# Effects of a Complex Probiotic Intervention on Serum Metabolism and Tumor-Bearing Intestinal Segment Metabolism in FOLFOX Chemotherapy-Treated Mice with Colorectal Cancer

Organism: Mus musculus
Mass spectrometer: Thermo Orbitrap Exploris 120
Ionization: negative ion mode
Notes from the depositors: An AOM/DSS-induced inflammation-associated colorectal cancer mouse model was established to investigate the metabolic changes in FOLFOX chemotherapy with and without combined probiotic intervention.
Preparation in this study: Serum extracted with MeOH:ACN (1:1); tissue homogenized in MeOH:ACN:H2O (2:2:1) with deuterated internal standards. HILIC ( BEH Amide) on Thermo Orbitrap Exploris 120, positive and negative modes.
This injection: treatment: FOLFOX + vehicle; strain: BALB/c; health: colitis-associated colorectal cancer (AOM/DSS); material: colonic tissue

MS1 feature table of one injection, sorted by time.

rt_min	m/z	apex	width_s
0.64	243.008	1.6e5	5
0.64	82.504	1.6e5	4
0.65	716.519	1.1e6	7
0.65	957.581	1.1e6	8
0.65	479.275	9.2e5	15
0.65	958.569	6.5e5	12
0.65	929.550	6.4e5	7
0.65	165.041	6.3e5	4
0.65	535.301	5.3e5	7
0.65	647.367	4.8e5	5
0.65	416.227	4.7e5	5
0.65	300.038	4.6e5	8
0.65	916.550	4.3e5	9
0.65	956.554	3.8e5	7
0.65	1014.147	3.4e5	5
0.65	620.851	2.7e5	6
0.65	1013.141	2.7e5	3
0.65	570.308	2.6e5	15
0.65	103.035	2.5e5	29
0.65	383.242	2.5e5	4
0.65	189.112	2.4e5	3
0.65	1025.645	2.3e5	5
0.65	529.258	2.2e5	3
0.65	500.231	2.2e5	9
0.66	498.335	7.9e5	11
0.66	101.060	6.7e5	5
0.66	621.857	5.3e5	6
0.66	498.225	5.2e5	9
0.66	329.232	3.4e5	7
0.66	804.569	2.6e5	5
0.66	802.553	2.5e5	6
0.66	891.569	2.3e5	4
0.66	638.851	2.3e5	9
0.66	213.016	2.1e5	5
0.66	477.260	1.4e5	11
0.67	290.062	1.5e6	4
0.67	542.258	1.4e6	7
0.67	177.040	1.4e6	6
0.67	159.102	1.0e6	6
0.67	240.035	9.0e5	5
